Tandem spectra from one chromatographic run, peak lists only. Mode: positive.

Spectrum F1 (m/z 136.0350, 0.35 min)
97.0076|9% 99.0033|14% 113.0189|37% 122.0192|100% 136.0348|26%

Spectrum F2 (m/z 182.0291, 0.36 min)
72.9378|4% 105.9630|5% 116.9661|14% 125.1162|4% 130.9822|22% 131.9530|5% 136.0759|4% 144.9974|14% 156.9975|8% 159.0132|100% 176.9806|9%

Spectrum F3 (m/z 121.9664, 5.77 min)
56.9653|28% 62.9296|8% 70.0129|19% 79.0181|100% 88.0232|49% 97.0076|5% 121.9661|9%

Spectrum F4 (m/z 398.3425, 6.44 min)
64.9778|18% 91.8663|11% 130.9903|7% 137.0787|6% 194.9361|9% 271.1237|7% 398.3420|100%

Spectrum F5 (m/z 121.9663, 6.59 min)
56.9653|29% 62.9295|6% 70.0129|16% 79.0181|100% 88.0232|61% 97.0285|4% 121.9663|11%

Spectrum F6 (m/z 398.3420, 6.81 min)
64.9777|12% 90.8767|5% 91.8677|9% 106.8702|7% 109.1015|9% 121.9745|6% 132.0082|6% 154.8721|6% 194.9353|10% 239.7479|6% 262.9237|12% 362.2089|9% 364.7830|7% 398.3415|100%

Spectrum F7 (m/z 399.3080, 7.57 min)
60.9604|6% 64.9777|10% 231.8961|6% 236.1346|7% 399.3076|100%

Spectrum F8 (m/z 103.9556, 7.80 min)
58.0656|14% 60.0812|4% 62.9294|100%

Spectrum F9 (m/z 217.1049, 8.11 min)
65.0587|4% 80.9480|100% 90.9766|28% 189.8693|5% 217.1044|39%

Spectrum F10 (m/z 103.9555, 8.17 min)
58.0656|10% 60.0812|3% 62.9294|100%

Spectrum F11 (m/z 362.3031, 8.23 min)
61.8846|4% 73.0837|4% 90.9766|100% 91.8668|6% 158.9638|51% 210.8934|5% 226.9514|13% 255.0195|6% 320.6988|6% 362.3027|40%

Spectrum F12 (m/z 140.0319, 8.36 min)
57.9353|11% 74.0967|100% 98.9611|3% 98.9840|5% 114.0889|10% 116.9718|69%

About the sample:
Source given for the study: environmental samples
MS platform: Q Exactive
Preparation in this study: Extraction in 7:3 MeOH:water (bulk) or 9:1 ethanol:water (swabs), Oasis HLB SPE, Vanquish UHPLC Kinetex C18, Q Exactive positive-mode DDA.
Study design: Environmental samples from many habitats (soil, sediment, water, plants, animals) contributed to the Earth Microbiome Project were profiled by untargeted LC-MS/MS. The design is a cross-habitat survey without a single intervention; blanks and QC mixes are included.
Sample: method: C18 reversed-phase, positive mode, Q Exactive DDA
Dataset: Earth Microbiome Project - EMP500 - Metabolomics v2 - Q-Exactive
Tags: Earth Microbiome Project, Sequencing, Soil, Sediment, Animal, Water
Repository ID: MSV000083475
